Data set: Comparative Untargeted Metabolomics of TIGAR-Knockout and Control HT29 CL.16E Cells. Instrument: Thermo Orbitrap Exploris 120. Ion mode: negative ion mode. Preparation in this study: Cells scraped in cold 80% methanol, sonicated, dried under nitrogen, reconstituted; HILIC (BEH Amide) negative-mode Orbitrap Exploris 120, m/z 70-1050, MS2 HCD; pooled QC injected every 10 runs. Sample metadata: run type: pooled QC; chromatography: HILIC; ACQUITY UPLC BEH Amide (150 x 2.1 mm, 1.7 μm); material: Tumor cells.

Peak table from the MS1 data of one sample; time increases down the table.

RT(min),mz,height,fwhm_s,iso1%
3.22,309.2800,5.3e5,14,-
3.22,160.9115,5.0e5,21,-
3.22,182.9588,4.4e5,8,-
3.23,254.2207,5.3e5,22,-
3.24,89.0244,4.2e6,3,-
3.24,205.1598,4.0e6,31,-
3.24,168.9812,1.6e6,2,-
3.24,853.1825,5.4e5,15,-
3.24,158.9118,4.7e5,16,-
3.24,136.8632,4.5e5,3,-
3.24,241.2173,2.0e6,28,-
3.24,199.1704,5.2e5,18,-
3.25,114.9363,4.7e6,7,-
3.25,91.0400,3.2e6,2,-
3.25,87.0451,2.2e6,6,-
3.25,524.2993,1.4e6,4,-
3.25,171.8318,9.4e5,3,-
3.25,725.1578,8.4e5,34,-
3.25,171.1026,6.2e5,16,-
3.25,221.0671,4.1e5,16,-
3.26,283.2643,4.6e6,29,20
3.26,256.2363,3.2e6,28,-
3.26,295.2279,1.6e6,24,19
3.26,297.2436,1.4e6,27,-
3.26,165.0409,4.8e5,19,-
3.26,211.1340,4.2e5,13,-
3.26,89.0244,3.4e6,2,-
3.27,96.9763,5.5e5,30,-
3.27,453.3354,1.2e6,15,-
3.27,85.0295,1.1e6,26,-
3.27,157.1234,8.9e5,29,-
3.27,522.2838,8.0e5,6,-
3.27,171.8318,7.1e5,4,-
3.28,473.3106,5.7e5,11,-
3.28,299.0264,4.7e5,12,-
3.28,563.3120,4.5e5,16,-
3.28,136.8631,4.5e5,1,-
3.28,95.9802,1.1e6,82,-
3.28,215.1289,1.4e6,8,-
3.28,182.9673,1.1e6,1,-
3.28,293.2123,8.1e5,16,-
3.29,182.9591,5.1e5,15,-
3.29,215.0561,4.3e5,2,-
3.30,144.0302,4.1e5,10,-
3.30,789.5766,4.7e5,3,-
3.31,126.0197,7.6e5,9,-
3.31,75.2779,5.9e5,8,-
3.32,114.9363,4.2e6,4,-
3.32,154.9656,3.7e6,3,-
3.32,763.5611,3.6e6,4,42
3.32,96.9601,1.1e6,3,-
3.32,82.0298,6.1e5,11,-
3.32,277.2174,5.9e5,21,-
3.33,761.5451,3.0e6,4,37
3.33,146.9261,2.0e6,18,-
3.33,494.3346,1.1e6,9,-
3.33,93.0094,4.2e5,2,-
3.33,171.8318,8.7e5,2,-
3.33,136.8632,4.7e5,1,-
3.33,237.0915,1.3e6,3,-
3.33,206.1631,6.5e5,30,-
3.33,749.5450,4.8e5,4,39
3.34,513.3293,3.0e6,16,-
3.34,101.0244,1.9e6,1,-
3.34,164.9550,1.5e6,16,-
3.35,735.5297,6.9e5,3,43
3.35,111.0200,6.5e5,3,-
3.35,287.0521,6.0e5,2,-
3.35,689.4280,4.9e5,3,-
3.35,490.3060,2.0e6,12,-
3.35,330.0766,1.2e6,4,17
3.35,171.8315,6.9e5,5,-
3.35,802.5117,5.3e5,3,40
3.36,91.0221,7.6e5,74,-
3.36,87.0451,2.0e6,2,-
3.36,116.9345,1.9e6,6,-
3.36,709.4507,5.6e5,11,-
3.37,131.0350,5.5e5,5,-
3.37,96.9774,8.6e5,77,-
3.37,75.2779,8.0e5,5,-
3.38,103.0037,8.4e5,6,-
3.38,101.0244,4.1e6,5,-
3.38,531.2553,4.6e5,3,-
3.39,132.9294,3.4e6,2,-
3.39,157.0771,5.5e5,5,-
3.39,312.2262,5.2e5,22,-
3.39,240.0990,4.9e5,3,-
3.39,112.9856,1.9e6,3,-
3.39,132.8679,1.4e6,3,-
3.39,715.4381,5.6e5,3,-
3.40,806.5398,3.6e6,2,44
3.40,535.2905,7.2e5,18,43
3.40,227.9606,5.4e5,2,-
3.40,660.4014,5.3e5,5,-
3.40,279.0599,3.9e6,2,12
3.40,717.4843,1.6e6,12,40
3.40,150.0173,1.2e6,3,-
3.40,467.2872,1.0e6,3,26
3.42,607.4191,2.2e6,3,36
3.42,612.3881,7.9e5,2,39
